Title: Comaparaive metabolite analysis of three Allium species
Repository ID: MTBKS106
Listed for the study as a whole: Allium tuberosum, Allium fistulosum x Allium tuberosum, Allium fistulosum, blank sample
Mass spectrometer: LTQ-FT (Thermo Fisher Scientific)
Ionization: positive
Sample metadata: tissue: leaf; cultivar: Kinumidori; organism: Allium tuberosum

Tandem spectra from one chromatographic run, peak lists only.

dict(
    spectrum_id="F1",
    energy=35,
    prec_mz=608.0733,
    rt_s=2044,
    ions=[(590.013, 100), (441.948, 82), (395.277, 48), (591.979, 25), (427.111, 14), (576.033, 13), (367.774, 11), (353.114, 11), (396.264, 10), (350.038, 9)]
)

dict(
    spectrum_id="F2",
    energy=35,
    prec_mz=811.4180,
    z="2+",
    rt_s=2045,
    ions=[(736.610, 100), (680.535, 28), (679.843, 26), (737.491, 18), (788.140, 18), (1164.531, 16), (666.092, 13), (722.654, 13), (1165.561, 10), (801.692, 8)]
)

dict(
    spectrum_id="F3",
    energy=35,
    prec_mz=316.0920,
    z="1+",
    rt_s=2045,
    ions=[(297.340, 100), (260.889, 19), (298.369, 18), (280.245, 17), (273.258, 13), (288.117, 7), (274.939, 6), (300.255, 5), (270.045, 5), (301.181, 4)]
)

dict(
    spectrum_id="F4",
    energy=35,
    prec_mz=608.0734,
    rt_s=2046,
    ions=[(590.082, 100), (441.926, 99), (395.245, 74), (592.032, 27), (426.976, 20), (396.243, 15), (576.099, 13), (352.945, 12), (367.908, 11), (350.028, 11)]
)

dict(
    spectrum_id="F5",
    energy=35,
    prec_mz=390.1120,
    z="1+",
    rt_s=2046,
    ions=[(372.360, 100), (308.136, 85), (344.286, 63), (375.918, 50), (343.083, 45), (333.982, 40), (318.209, 34), (363.284, 32), (322.151, 30), (381.433, 29)]
)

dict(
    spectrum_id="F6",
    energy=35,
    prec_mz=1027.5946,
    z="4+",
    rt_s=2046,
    ions=[(848.269, 100), (1207.298, 92), (1464.930, 92), (1010.489, 81), (685.803, 77), (676.305, 73), (1106.322, 73), (972.380, 68), (820.691, 65), (1256.284, 64)]
)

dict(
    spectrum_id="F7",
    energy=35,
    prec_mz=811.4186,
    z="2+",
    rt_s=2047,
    ions=[(736.619, 100), (680.593, 33), (679.809, 25), (788.111, 20), (1164.542, 17), (737.519, 15), (722.607, 14), (666.113, 14), (1165.563, 9), (1065.431, 7)]
)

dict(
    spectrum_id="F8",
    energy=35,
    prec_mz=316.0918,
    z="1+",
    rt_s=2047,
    ions=[(298.072, 100), (297.237, 82), (261.054, 49), (280.234, 25), (273.271, 20), (278.970, 16), (275.000, 11), (283.276, 10), (150.943, 10), (262.936, 8)]
)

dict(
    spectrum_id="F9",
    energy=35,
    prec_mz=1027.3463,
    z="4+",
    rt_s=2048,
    ions=[(1256.755, 100), (950.578, 100), (893.687, 93), (1007.075, 76), (1104.942, 64), (974.728, 55), (1155.414, 55), (1312.802, 47), (628.880, 44), (967.959, 44)]
)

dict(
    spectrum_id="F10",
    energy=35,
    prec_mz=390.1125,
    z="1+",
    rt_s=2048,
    ions=[(372.140, 100), (307.953, 75), (381.074, 67), (366.431, 60), (374.830, 48), (343.021, 47), (347.284, 41), (371.317, 41), (321.262, 41), (344.107, 35)]
)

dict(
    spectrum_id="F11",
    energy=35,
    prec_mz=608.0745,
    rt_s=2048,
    ions=[(589.967, 100), (441.914, 78), (395.229, 44), (591.968, 25), (427.087, 20), (576.068, 11), (367.742, 10), (396.342, 10), (353.017, 9), (349.949, 8)]
)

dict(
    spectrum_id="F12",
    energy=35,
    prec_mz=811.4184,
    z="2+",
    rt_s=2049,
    ions=[(737.079, 100), (736.290, 92), (680.114, 91), (788.082, 29), (1164.535, 29), (1165.527, 18), (1221.628, 13), (666.552, 13), (681.012, 12), (723.138, 12)]
)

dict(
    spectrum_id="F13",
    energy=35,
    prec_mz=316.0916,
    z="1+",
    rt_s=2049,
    ions=[(298.139, 100), (261.123, 66), (297.272, 41), (274.934, 25), (280.308, 19), (273.083, 17), (300.817, 15), (274.220, 14), (284.204, 12), (279.186, 12)]
)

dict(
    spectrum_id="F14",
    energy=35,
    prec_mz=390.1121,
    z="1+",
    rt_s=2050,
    ions=[(308.002, 100), (372.169, 88), (371.265, 48), (375.837, 43), (343.256, 32), (164.028, 32), (380.864, 26), (353.434, 24), (348.315, 24), (375.041, 20)]
)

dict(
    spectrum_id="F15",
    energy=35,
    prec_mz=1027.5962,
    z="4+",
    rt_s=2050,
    ions=[(1135.202, 100), (1237.606, 93), (1008.191, 83), (863.086, 74), (911.462, 69), (892.020, 68), (1105.263, 64), (1356.878, 59), (784.809, 54), (1009.960, 54)]
)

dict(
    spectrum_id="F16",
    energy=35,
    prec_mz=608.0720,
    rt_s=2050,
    ions=[(589.954, 100), (441.966, 79), (395.275, 50), (591.951, 23), (427.094, 16), (575.926, 13), (367.922, 12), (396.292, 11), (353.128, 9), (516.114, 7)]
)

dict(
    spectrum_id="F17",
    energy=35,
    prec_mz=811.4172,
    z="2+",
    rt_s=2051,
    ions=[(736.606, 100), (679.820, 26), (680.421, 25), (737.550, 18), (1164.556, 18), (788.121, 16), (1165.633, 10), (681.070, 9), (665.839, 9), (723.096, 8)]
)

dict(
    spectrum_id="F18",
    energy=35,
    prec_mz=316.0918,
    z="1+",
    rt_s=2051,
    ions=[(297.186, 100), (298.192, 76), (261.095, 52), (274.972, 42), (280.301, 31), (273.324, 23), (212.176, 18), (250.195, 16), (306.331, 15), (241.220, 14)]
)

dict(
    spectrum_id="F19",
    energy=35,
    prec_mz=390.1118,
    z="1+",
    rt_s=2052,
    ions=[(372.344, 100), (308.030, 89), (374.918, 76), (344.045, 56), (321.945, 51), (348.981, 48), (376.215, 39), (371.287, 39), (360.191, 31), (346.346, 28)]
)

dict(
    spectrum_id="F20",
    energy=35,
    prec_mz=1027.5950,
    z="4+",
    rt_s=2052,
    ions=[(883.232, 100), (991.332, 100), (793.082, 73), (813.408, 63), (993.378, 62), (980.132, 56), (1396.521, 41), (1163.150, 39), (1011.471, 32), (1012.347, 32)]
)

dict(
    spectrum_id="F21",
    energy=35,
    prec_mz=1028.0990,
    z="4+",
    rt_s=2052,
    ions=[(1256.610, 100), (1207.628, 56), (1163.903, 55), (819.360, 49), (789.955, 46), (774.044, 33), (745.418, 31), (865.035, 27), (798.286, 26), (1257.513, 24)]
)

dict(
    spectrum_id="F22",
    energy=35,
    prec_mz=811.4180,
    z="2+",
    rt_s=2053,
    ions=[(736.625, 100), (680.130, 47), (737.568, 19), (788.178, 17), (1164.563, 15), (666.113, 11), (722.657, 11), (1165.576, 11), (793.589, 10), (1065.475, 9)]
)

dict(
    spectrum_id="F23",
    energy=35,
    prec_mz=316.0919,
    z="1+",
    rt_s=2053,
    ions=[(298.283, 100), (280.291, 45), (261.095, 35), (297.251, 35), (308.074, 17), (258.116, 11), (279.038, 11), (274.891, 11), (255.060, 10), (306.914, 9)]
)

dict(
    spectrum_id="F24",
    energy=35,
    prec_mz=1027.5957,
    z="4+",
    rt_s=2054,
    ions=[(1202.906, 100), (1134.636, 50), (1104.306, 48), (847.699, 46), (1257.543, 44), (986.386, 42), (911.046, 30), (1256.449, 26), (1112.168, 23), (1007.348, 19)]
)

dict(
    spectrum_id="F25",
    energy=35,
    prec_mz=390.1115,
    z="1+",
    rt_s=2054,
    ions=[(307.985, 100), (372.300, 62), (371.449, 26), (344.174, 22), (375.410, 21), (362.266, 16), (352.348, 16), (276.347, 16), (376.191, 15), (353.316, 14)]
)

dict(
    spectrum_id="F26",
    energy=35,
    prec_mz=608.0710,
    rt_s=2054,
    ions=[(590.014, 100), (441.983, 78), (395.227, 62), (591.848, 30), (427.063, 20), (367.835, 16), (396.358, 15), (576.030, 12), (353.080, 10), (561.108, 9)]
)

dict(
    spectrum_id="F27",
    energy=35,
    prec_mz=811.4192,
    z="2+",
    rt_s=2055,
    ions=[(736.606, 100), (680.197, 54), (737.521, 19), (1164.532, 17), (788.112, 16), (666.071, 12), (723.125, 11), (1165.630, 11), (793.247, 9), (1065.508, 6)]
)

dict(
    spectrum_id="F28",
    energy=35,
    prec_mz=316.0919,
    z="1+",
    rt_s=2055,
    ions=[(298.197, 100), (280.349, 81), (261.038, 6), (262.278, 5), (263.211, 3), (251.220, 3), (221.252, 3), (123.142, 3), (239.261, 2), (242.224, 2)]
)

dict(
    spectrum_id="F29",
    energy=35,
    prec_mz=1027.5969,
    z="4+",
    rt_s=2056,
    ions=[(1199.015, 100), (1207.842, 92), (913.567, 66), (1213.019, 62), (1279.907, 59), (891.627, 48), (1004.867, 43), (1237.765, 39), (732.884, 37), (1012.635, 36)]
)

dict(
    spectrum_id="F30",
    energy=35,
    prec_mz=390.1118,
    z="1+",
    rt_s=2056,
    ions=[(308.046, 100), (372.288, 56), (343.125, 28), (363.806, 25), (322.261, 23), (344.335, 22), (346.368, 22), (349.114, 21), (371.387, 21), (347.238, 18)]
)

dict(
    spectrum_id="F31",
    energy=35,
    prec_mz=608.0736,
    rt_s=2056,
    ions=[(590.051, 100), (441.899, 82), (395.191, 74), (591.903, 35), (426.978, 21), (576.016, 19), (589.358, 14), (367.889, 14), (396.290, 12), (352.992, 10)]
)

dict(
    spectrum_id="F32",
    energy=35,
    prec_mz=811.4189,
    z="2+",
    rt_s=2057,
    ions=[(736.616, 100), (680.146, 60), (737.500, 21), (1164.554, 18), (722.633, 13), (788.631, 13), (1165.543, 11), (787.858, 11), (681.018, 10), (1221.559, 9)]
)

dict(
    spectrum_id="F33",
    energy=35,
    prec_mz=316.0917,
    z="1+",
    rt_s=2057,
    ions=[(298.261, 100), (280.234, 76), (263.317, 5), (245.141, 4), (268.281, 3)]
)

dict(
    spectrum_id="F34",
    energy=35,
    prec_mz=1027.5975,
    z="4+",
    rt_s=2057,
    ions=[(1007.369, 100), (1237.887, 88), (1353.031, 84), (1039.360, 82), (1164.477, 66), (1247.357, 65), (776.981, 65), (736.033, 64), (1154.148, 63), (882.872, 63)]
)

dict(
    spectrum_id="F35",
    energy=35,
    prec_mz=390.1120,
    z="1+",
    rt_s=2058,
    ions=[(372.278, 100), (376.087, 78), (308.108, 61), (371.213, 53), (346.675, 37), (321.931, 33), (298.120, 30), (335.023, 23), (353.877, 21), (330.228, 20)]
)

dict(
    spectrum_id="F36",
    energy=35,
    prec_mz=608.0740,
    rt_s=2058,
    ions=[(589.972, 100), (395.198, 86), (441.955, 68), (396.222, 22), (592.115, 21), (426.952, 18), (576.046, 12), (367.954, 10), (350.057, 9), (353.110, 8)]
)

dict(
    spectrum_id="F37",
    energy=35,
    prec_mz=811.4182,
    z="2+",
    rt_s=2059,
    ions=[(736.591, 100), (680.049, 46), (788.047, 17), (1164.508, 17), (737.508, 16), (722.681, 14), (680.958, 12), (1165.579, 11), (1065.511, 8), (665.855, 7)]
)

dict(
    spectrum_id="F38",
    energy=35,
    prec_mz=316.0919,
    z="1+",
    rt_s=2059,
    ions=[(298.275, 100), (280.232, 74), (262.323, 5), (263.324, 4), (233.212, 2), (268.230, 2), (221.147, 2)]
)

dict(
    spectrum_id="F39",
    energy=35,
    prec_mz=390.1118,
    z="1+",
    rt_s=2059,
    ions=[(308.066, 100), (372.207, 58), (344.042, 44), (371.381, 36), (375.085, 34), (322.118, 32), (376.008, 30), (348.933, 27), (354.228, 21), (298.000, 20)]
)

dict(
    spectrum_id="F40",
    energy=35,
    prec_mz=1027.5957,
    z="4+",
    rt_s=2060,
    ions=[(994.207, 100), (1314.993, 65), (1005.061, 62), (1123.255, 60), (848.840, 56), (720.149, 50), (865.995, 38), (662.493, 35), (1502.865, 33), (990.654, 32)]
)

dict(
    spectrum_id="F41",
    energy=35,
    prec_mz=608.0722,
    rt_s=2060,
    ions=[(589.987, 100), (441.904, 76), (395.268, 44), (592.100, 23), (427.069, 18), (396.253, 12), (575.984, 12), (352.944, 10), (561.041, 9), (368.030, 9)]
)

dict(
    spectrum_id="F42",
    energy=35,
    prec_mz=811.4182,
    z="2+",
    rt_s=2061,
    ions=[(737.025, 100), (680.103, 80), (736.312, 78), (788.202, 26), (1164.623, 26), (666.120, 21), (722.595, 20), (1165.618, 17), (681.026, 14), (793.211, 13)]
)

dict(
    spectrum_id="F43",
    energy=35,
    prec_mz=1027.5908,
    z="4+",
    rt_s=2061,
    ions=[(994.009, 100), (1163.459, 68), (838.033, 65), (1011.893, 56), (865.459, 54), (986.495, 40), (1232.475, 40), (789.865, 37), (891.069, 36), (1079.672, 30)]
)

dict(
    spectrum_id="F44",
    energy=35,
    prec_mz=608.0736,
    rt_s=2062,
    ions=[(590.058, 100), (441.960, 86), (395.246, 50), (591.976, 23), (427.002, 18), (575.977, 15), (367.877, 13), (561.030, 12), (396.246, 11), (349.959, 11)]
)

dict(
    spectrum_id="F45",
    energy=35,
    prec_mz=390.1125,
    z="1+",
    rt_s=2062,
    ions=[(308.002, 100), (372.308, 91), (371.397, 61), (380.698, 59), (344.232, 45), (346.110, 40), (375.933, 39), (348.851, 35), (363.256, 33), (375.148, 31)]
)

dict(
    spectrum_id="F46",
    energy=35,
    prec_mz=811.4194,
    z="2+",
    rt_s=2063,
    ions=[(736.630, 100), (680.074, 46), (788.063, 17), (1164.523, 16), (737.622, 12), (722.650, 11), (1165.569, 8), (665.877, 7), (681.108, 7), (1065.560, 7)]
)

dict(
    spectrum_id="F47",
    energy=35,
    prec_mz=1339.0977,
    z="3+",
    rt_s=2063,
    ions=[(1625.253, 100), (1476.619, 58), (1625.920, 13), (652.103, 10), (1681.508, 9), (1403.214, 8), (765.056, 7), (1477.269, 7), (1308.382, 5), (1044.566, 5)]
)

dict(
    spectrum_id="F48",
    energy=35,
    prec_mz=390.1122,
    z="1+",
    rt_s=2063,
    ions=[(308.079, 100), (375.841, 42), (371.231, 32), (372.127, 31), (375.014, 27), (354.114, 21), (372.758, 18), (310.003, 17), (346.074, 15), (174.858, 14)]
)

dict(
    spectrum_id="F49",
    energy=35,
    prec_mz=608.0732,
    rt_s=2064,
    ions=[(590.083, 100), (395.266, 82), (441.913, 80), (591.875, 30), (426.966, 20), (396.286, 15), (576.037, 14), (367.960, 10), (350.054, 10), (353.140, 9)]
)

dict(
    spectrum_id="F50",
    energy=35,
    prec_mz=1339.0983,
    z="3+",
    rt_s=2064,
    ions=[(1625.427, 100), (1476.710, 71), (1626.041, 36), (1624.713, 17), (1681.642, 15), (651.989, 14), (1403.230, 11), (765.005, 10), (1121.609, 8), (488.856, 7)]
)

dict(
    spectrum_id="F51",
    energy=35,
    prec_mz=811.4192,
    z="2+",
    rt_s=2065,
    ions=[(736.607, 100), (680.083, 44), (1164.549, 17), (737.583, 14), (722.693, 12), (788.572, 11), (681.028, 10), (666.337, 10), (787.863, 9), (1165.553, 9)]
)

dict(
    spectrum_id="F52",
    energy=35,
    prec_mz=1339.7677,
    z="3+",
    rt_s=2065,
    ions=[(1625.860, 100), (1477.349, 33), (1476.670, 26), (1682.318, 11), (765.056, 10), (652.073, 7), (1624.923, 7), (1403.646, 7), (1478.011, 6), (1044.109, 5)]
)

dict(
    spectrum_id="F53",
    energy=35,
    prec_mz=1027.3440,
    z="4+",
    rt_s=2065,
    ions=[(993.898, 100), (989.391, 75), (914.161, 58), (1218.179, 47), (938.199, 40), (1010.798, 37), (933.736, 36), (969.949, 33), (908.954, 30), (998.363, 23)]
)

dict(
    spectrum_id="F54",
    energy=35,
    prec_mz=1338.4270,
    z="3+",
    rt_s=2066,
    ions=[(1625.585, 100), (1476.557, 56), (1624.940, 23), (1477.224, 16), (765.187, 15), (652.101, 14), (1681.663, 11), (1616.508, 8), (1403.528, 6), (1353.758, 5)]
)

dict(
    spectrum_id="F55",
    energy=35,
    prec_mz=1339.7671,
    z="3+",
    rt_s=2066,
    ions=[(1625.979, 100), (1477.362, 52), (1625.246, 52), (1476.631, 33), (652.036, 15), (765.101, 11), (1682.474, 9), (489.069, 8), (1403.922, 8), (1121.750, 8)]
)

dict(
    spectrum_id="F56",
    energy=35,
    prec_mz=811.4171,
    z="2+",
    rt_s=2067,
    ions=[(736.389, 100), (737.060, 97), (679.840, 49), (680.561, 48), (788.125, 36), (1164.607, 31), (722.648, 20), (1165.580, 18), (666.526, 16), (1065.599, 16)]
)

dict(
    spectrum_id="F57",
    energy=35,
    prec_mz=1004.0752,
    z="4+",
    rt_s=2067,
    ions=[(1083.721, 100), (984.626, 37), (1175.679, 26), (765.171, 23), (1121.438, 23), (652.073, 13), (1064.033, 9), (1198.624, 9), (1353.757, 7), (1113.760, 7)]
)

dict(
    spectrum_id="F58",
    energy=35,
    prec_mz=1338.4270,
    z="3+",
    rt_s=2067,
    ions=[(1476.388, 100), (487.276, 98), (610.502, 87), (494.072, 67), (1203.467, 66), (1221.691, 58), (1170.390, 58), (515.460, 50), (738.680, 45), (962.690, 35)]
)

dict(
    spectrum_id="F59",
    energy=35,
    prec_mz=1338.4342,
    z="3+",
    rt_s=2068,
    ions=[(1625.279, 100), (1476.791, 86), (1626.055, 34), (1353.348, 17), (1403.353, 16), (765.092, 15), (1681.827, 13), (1763.546, 8), (653.163, 7), (652.024, 6)]
)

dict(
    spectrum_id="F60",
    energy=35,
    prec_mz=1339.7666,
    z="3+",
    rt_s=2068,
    ions=[(1625.826, 100), (1477.501, 33), (1476.681, 28), (765.172, 9), (652.089, 9), (1682.277, 7), (1121.875, 5), (1044.159, 5), (1403.757, 5), (766.216, 4)]
)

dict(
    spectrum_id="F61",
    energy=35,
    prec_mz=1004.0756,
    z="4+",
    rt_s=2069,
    ions=[(1083.793, 100), (984.750, 43), (1121.491, 41), (1175.676, 37), (764.938, 32), (935.879, 28), (1113.673, 24), (1064.330, 22), (902.923, 12), (1084.883, 12)]
)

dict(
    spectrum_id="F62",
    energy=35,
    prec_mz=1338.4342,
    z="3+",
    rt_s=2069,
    ions=[(1625.094, 100), (694.715, 62), (1203.743, 51), (1060.961, 37), (1108.878, 34), (1476.240, 34), (1628.511, 24), (1110.366, 24), (711.774, 22), (1089.527, 20)]
)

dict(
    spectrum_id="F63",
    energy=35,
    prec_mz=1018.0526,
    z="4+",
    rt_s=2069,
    ions=[(988.901, 100), (984.174, 55), (988.279, 51), (960.430, 43), (991.193, 42), (865.060, 26), (922.030, 25), (1113.804, 24), (990.339, 23), (971.538, 22)]
)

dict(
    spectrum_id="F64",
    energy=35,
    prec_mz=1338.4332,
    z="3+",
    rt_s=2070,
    ions=[(1625.358, 100), (1476.749, 50), (1626.066, 27), (652.019, 18), (1681.988, 11), (489.173, 9), (1403.047, 9), (764.982, 8), (1576.518, 6), (1533.151, 5)]
)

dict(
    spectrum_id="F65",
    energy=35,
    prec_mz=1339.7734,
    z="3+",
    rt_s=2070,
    ions=[(1626.078, 100), (1477.521, 42), (1625.248, 40), (1476.648, 34), (652.028, 15), (765.106, 10), (1403.459, 10), (1682.431, 8), (1121.785, 7), (766.159, 6)]
)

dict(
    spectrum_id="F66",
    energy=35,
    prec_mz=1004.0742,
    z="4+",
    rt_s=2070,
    ions=[(1083.629, 100), (984.387, 29), (1121.305, 24), (765.101, 22), (1175.602, 19), (1064.184, 15), (985.040, 15), (1113.718, 12), (1198.703, 11), (652.151, 11)]
)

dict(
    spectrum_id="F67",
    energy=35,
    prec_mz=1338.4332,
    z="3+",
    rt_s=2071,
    ions=[(1083.693, 100), (738.607, 96), (1646.166, 61), (627.309, 58), (711.594, 49), (1402.981, 48), (1383.646, 45), (810.262, 39), (1221.513, 37), (1203.227, 37)]
)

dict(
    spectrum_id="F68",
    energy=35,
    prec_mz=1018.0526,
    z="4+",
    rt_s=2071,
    ions=[(988.713, 100), (990.864, 28), (960.379, 25), (921.577, 25), (984.466, 24), (1114.366, 18), (1064.338, 13), (1199.013, 13), (971.413, 13), (991.590, 10)]
)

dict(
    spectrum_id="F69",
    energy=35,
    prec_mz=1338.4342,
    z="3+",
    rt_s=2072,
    ions=[(1625.620, 100), (1476.602, 59), (1624.891, 15), (1477.288, 12), (1122.089, 10), (765.317, 9), (1980.094, 7), (1681.933, 6), (652.174, 6), (1308.827, 6)]
)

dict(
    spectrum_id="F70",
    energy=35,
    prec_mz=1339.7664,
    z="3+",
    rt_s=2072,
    ions=[(1625.887, 100), (1476.667, 27), (1477.305, 26), (1624.938, 9), (652.047, 9), (765.092, 8), (1403.946, 7), (1682.243, 7), (1477.913, 5), (1403.120, 5)]
)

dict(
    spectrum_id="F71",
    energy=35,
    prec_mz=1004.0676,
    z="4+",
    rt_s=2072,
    ions=[(1083.790, 100), (984.640, 42), (1121.484, 30), (1175.785, 28), (652.146, 17), (1064.303, 16), (765.044, 14), (935.655, 10), (489.098, 9), (1198.733, 8)]
)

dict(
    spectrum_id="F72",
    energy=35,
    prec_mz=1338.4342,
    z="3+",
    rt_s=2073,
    ions=[(1625.021, 100), (965.476, 78), (1320.389, 77), (738.551, 73), (962.633, 70), (1476.594, 56), (1221.930, 50), (711.434, 49), (1108.559, 48), (1402.773, 36)]
)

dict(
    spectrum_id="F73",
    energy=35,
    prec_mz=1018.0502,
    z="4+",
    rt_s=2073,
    ions=[(988.720, 100), (960.505, 51), (990.864, 47), (971.154, 32), (984.561, 26), (983.899, 21), (1064.583, 21), (1113.890, 17), (922.011, 17), (1199.182, 16)]
)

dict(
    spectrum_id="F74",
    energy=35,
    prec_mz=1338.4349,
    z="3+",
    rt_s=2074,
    ions=[(1625.278, 100), (1476.700, 65), (1626.159, 27), (1403.157, 14), (1681.863, 14), (765.007, 13), (1477.544, 12), (652.048, 9), (1404.104, 6), (1199.372, 5)]
)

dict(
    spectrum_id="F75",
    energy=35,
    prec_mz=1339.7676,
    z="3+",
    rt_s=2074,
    ions=[(1625.814, 100), (1476.678, 31), (1477.318, 27), (652.083, 12), (765.144, 8), (1624.961, 7), (1682.529, 7), (1403.859, 6), (1403.134, 5), (1478.002, 4)]
)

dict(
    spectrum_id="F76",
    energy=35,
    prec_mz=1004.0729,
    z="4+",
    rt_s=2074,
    ions=[(1083.731, 100), (984.605, 47), (1121.486, 28), (1175.804, 27), (765.114, 20), (652.015, 17), (1064.181, 12), (935.486, 9), (1198.810, 8), (1353.634, 6)]
)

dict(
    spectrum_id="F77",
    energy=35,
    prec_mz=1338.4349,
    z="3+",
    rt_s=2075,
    ions=[(1624.953, 100), (934.231, 97), (1317.605, 85), (1203.658, 55), (712.335, 44), (1615.893, 34), (980.683, 32), (1193.925, 26), (965.463, 24), (1098.271, 19)]
)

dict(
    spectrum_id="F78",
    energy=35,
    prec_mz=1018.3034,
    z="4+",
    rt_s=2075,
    ions=[(988.598, 100), (960.549, 90), (989.211, 89), (990.857, 59), (971.553, 49), (984.788, 42), (981.816, 36), (984.105, 36), (921.659, 31), (865.093, 23)]
)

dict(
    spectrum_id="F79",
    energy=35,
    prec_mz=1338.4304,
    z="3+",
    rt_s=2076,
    ions=[(1625.759, 100), (1476.677, 64), (1624.988, 33), (652.335, 16), (1403.498, 15), (1681.873, 15), (765.167, 14), (1353.644, 12), (1121.706, 9), (1477.647, 8)]
)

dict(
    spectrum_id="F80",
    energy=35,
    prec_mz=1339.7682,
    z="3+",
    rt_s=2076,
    ions=[(1625.869, 100), (1477.100, 62), (1625.069, 17), (652.048, 14), (1403.453, 9), (1044.107, 8), (1682.567, 8), (765.111, 7), (1681.826, 4), (489.130, 4)]
)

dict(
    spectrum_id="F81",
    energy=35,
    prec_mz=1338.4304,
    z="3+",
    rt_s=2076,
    ions=[(1203.681, 100), (1389.463, 92), (1476.296, 91), (1462.178, 47), (1155.287, 45), (1980.483, 41), (1321.765, 31), (1402.743, 27), (1309.140, 26), (962.382, 17)]
)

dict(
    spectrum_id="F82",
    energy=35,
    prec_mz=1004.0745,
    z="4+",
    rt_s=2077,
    ions=[(1083.750, 100), (984.601, 48), (1121.446, 39), (765.065, 22), (1175.701, 21), (652.059, 15), (1198.673, 13), (935.718, 11), (1064.041, 10), (1064.807, 10)]
)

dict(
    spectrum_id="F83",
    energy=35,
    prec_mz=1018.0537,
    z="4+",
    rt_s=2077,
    ions=[(988.677, 100), (984.310, 37), (960.447, 36), (990.936, 25), (971.221, 18), (922.156, 15), (1114.288, 14), (1064.313, 13), (1199.023, 12), (921.202, 12)]
)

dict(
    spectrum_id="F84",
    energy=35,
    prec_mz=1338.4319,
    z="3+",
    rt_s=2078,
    ions=[(1625.390, 100), (1476.940, 54), (1626.089, 26), (1476.332, 17), (652.075, 17), (765.105, 9), (1403.426, 8), (1681.999, 8), (1477.953, 5), (489.128, 4)]
)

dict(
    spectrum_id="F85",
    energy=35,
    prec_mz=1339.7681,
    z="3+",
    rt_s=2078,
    ions=[(1625.789, 100), (1477.395, 32), (1476.603, 24), (652.091, 11), (765.141, 8), (1403.943, 6), (1403.178, 5), (1681.893, 5), (1121.838, 5), (1682.670, 4)]
)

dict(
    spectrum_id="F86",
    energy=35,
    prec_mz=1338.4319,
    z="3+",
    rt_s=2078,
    ions=[(481.106, 100), (1304.034, 73), (921.478, 43), (711.796, 42), (1497.569, 42), (763.389, 39), (765.137, 35), (1044.349, 32), (1221.981, 27), (624.355, 21)]
)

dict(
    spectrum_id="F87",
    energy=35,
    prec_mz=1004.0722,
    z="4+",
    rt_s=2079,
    ions=[(1083.728, 100), (984.711, 42), (765.113, 28), (1175.898, 26), (1064.283, 25), (1121.521, 23), (652.045, 16), (1199.075, 9), (1084.437, 8), (1113.708, 7)]
)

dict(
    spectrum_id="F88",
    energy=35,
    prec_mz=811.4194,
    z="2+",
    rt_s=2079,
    ions=[(736.608, 100), (680.111, 49), (737.495, 22), (1164.574, 18), (788.103, 16), (666.054, 12), (1165.569, 11), (723.194, 9), (681.055, 8), (722.387, 8)]
)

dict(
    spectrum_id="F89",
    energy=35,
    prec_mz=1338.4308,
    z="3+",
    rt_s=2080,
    ions=[(1625.492, 100), (1476.852, 69), (1476.185, 21), (652.046, 17), (764.978, 16), (1198.988, 13), (1121.568, 12), (1402.833, 10), (766.000, 6), (1478.097, 6)]
)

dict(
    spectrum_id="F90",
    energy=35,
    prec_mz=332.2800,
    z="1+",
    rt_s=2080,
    ions=[(314.196, 100), (296.305, 5)]
)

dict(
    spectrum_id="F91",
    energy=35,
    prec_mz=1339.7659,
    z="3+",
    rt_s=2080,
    ions=[(1626.041, 100), (1477.238, 81), (1625.234, 37), (652.023, 15), (765.141, 11), (1682.481, 8), (1403.841, 7), (1121.923, 7), (1403.239, 6), (1199.340, 5)]
)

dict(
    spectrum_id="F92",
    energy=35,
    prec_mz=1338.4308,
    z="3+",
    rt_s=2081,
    ions=[(1402.825, 100), (1134.549, 97), (1203.781, 46), (1625.247, 45), (1320.773, 41), (1174.846, 22)]
)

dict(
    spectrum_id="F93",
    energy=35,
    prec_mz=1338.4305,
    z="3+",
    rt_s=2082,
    ions=[(1625.334, 100), (1476.625, 59), (1626.020, 33), (1477.489, 17), (1044.286, 14), (652.114, 13), (1681.997, 12), (764.986, 12), (1624.692, 10), (1402.926, 10)]
)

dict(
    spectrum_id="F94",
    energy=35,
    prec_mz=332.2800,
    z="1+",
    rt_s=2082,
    ions=[(314.215, 100), (296.233, 4)]
)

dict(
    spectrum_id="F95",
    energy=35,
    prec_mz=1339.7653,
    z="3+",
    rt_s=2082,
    ions=[(1626.061, 100), (1625.317, 59), (1477.466, 53), (1476.590, 37), (652.092, 16), (765.131, 13), (1403.155, 13), (1682.716, 10), (1404.092, 7), (1681.896, 7)]
)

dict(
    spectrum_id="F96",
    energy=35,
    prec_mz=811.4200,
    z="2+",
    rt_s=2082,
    ions=[(736.582, 100), (680.114, 48), (1164.605, 18), (737.543, 16), (788.149, 14), (1165.582, 10), (681.010, 9), (1221.619, 7), (723.130, 7), (666.574, 7)]
)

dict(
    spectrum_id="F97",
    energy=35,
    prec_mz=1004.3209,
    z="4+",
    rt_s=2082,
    ions=[(1083.829, 100), (984.726, 46), (1175.798, 28), (1121.490, 27), (1064.183, 13), (765.036, 12), (652.023, 12), (1198.784, 11), (766.034, 8), (902.587, 7)]
)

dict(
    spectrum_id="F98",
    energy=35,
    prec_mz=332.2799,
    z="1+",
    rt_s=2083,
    ions=[(314.240, 100), (296.245, 5)]
)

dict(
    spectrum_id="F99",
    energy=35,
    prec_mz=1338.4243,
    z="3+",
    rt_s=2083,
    ions=[(1625.613, 100), (1476.989, 42), (1624.973, 40), (1681.763, 21), (1476.287, 20), (652.209, 18), (1121.583, 12), (1403.242, 10), (765.058, 10), (1198.994, 9)]
)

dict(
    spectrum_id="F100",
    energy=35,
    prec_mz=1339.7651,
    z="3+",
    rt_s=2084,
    ions=[(1625.822, 100), (1477.313, 33), (1476.601, 25), (652.018, 11), (1624.919, 9), (765.158, 7), (1682.584, 6), (1403.794, 5), (1121.853, 4), (1403.019, 4)]
)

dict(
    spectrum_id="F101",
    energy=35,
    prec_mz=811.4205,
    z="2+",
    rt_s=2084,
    ions=[(736.587, 100), (680.064, 49), (788.131, 19), (1164.598, 17), (737.558, 15), (1165.604, 10), (722.501, 9), (681.071, 9), (666.441, 8), (1065.438, 8)]
)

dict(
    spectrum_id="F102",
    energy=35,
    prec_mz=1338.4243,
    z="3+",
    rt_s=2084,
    ions=[(1153.364, 100), (1303.577, 74), (436.829, 71), (1007.402, 65), (1203.479, 46), (1134.478, 41), (963.632, 30), (1280.538, 28), (1309.489, 23)]
)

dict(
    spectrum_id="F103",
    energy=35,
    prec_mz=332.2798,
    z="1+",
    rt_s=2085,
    ions=[(314.192, 100), (296.381, 6)]
)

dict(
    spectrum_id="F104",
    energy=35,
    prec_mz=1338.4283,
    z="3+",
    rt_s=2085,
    ions=[(1625.634, 100), (1476.867, 70), (1402.997, 32), (1624.836, 22), (764.923, 20), (651.969, 10), (1476.131, 10), (1681.884, 9), (1199.108, 8), (1121.441, 7)]
)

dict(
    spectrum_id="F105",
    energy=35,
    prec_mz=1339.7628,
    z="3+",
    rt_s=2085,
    ions=[(1625.875, 100), (1477.130, 56), (765.131, 10), (652.128, 9), (1624.918, 8), (1682.538, 6), (1403.224, 6), (1403.845, 5), (766.146, 4), (1681.824, 4)]
)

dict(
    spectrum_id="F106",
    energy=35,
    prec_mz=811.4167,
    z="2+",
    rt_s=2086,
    ions=[(736.334, 100), (737.062, 83), (680.123, 80), (788.133, 33), (1164.541, 29), (666.101, 23), (722.600, 20), (1065.551, 14), (793.693, 13), (1221.618, 12)]
)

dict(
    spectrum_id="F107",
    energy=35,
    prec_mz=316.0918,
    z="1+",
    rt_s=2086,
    ions=[(298.156, 100), (297.218, 70), (261.016, 20), (279.120, 19), (267.708, 17), (227.037, 13), (273.119, 12), (274.975, 10), (173.188, 7), (235.973, 7)]
)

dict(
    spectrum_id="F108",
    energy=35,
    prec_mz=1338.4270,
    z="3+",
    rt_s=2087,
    ions=[(1625.291, 100), (1476.653, 43), (1626.094, 36), (1477.280, 13), (652.123, 10), (1403.266, 8), (1682.434, 8), (1044.290, 7), (765.657, 6), (1354.428, 6)]
)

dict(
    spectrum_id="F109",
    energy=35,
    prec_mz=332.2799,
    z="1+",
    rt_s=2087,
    ions=[(314.232, 100), (296.272, 9), (268.330, 3)]
)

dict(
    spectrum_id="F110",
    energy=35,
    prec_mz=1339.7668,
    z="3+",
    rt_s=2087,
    ions=[(1626.030, 100), (1625.273, 51), (1477.400, 46), (1476.636, 44), (652.038, 16), (765.070, 12), (1682.358, 11), (1403.484, 8), (489.028, 6), (1044.135, 6)]
)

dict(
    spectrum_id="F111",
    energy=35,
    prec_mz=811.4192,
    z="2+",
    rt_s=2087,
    ions=[(736.403, 100), (737.039, 79), (680.051, 76), (1164.498, 28), (788.098, 26), (722.656, 19), (666.133, 19), (681.006, 19), (1165.515, 14), (1221.598, 12)]
)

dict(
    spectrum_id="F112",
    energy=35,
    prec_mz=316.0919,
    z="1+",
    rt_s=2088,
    ions=[(298.275, 100), (297.323, 71), (280.247, 43), (261.045, 33), (268.230, 27), (273.275, 19), (287.113, 14), (274.939, 12), (215.089, 11), (213.791, 10)]
)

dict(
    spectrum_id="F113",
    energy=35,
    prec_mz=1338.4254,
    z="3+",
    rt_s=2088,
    ions=[(1625.289, 100), (1476.893, 71), (1476.207, 19), (651.918, 16), (1626.133, 16), (1403.308, 14), (1681.859, 13), (1353.687, 13), (764.832, 6), (765.756, 6)]
)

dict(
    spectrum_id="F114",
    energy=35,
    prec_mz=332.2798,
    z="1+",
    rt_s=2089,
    ions=[(314.236, 100), (296.232, 11), (268.253, 5), (251.340, 2)]
)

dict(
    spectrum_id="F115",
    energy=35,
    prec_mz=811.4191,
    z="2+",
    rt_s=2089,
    ions=[(736.600, 100), (680.086, 46), (788.117, 18), (1164.567, 16), (737.572, 15), (666.122, 14), (680.987, 10), (1165.608, 10), (723.154, 9), (1065.411, 7)]
)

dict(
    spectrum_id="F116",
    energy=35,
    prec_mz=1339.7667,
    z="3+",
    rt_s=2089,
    ions=[(1625.965, 100), (1625.233, 53), (1476.618, 43), (1477.427, 41), (652.059, 18), (765.142, 12), (1403.948, 7), (1682.447, 6), (1403.084, 6), (489.103, 6)]
)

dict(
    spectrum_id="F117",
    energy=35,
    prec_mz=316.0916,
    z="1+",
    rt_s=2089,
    ions=[(298.222, 100), (297.360, 48), (280.254, 39), (268.142, 30), (279.202, 27), (243.185, 18), (261.038, 16), (275.025, 15), (269.113, 12), (270.194, 12)]
)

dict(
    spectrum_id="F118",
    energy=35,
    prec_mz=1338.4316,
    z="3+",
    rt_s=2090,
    ions=[(1625.289, 100), (1476.633, 65), (1625.942, 53), (1477.322, 19), (651.961, 13), (765.085, 12), (1403.095, 8), (1353.883, 8), (1681.601, 7), (766.102, 6)]
)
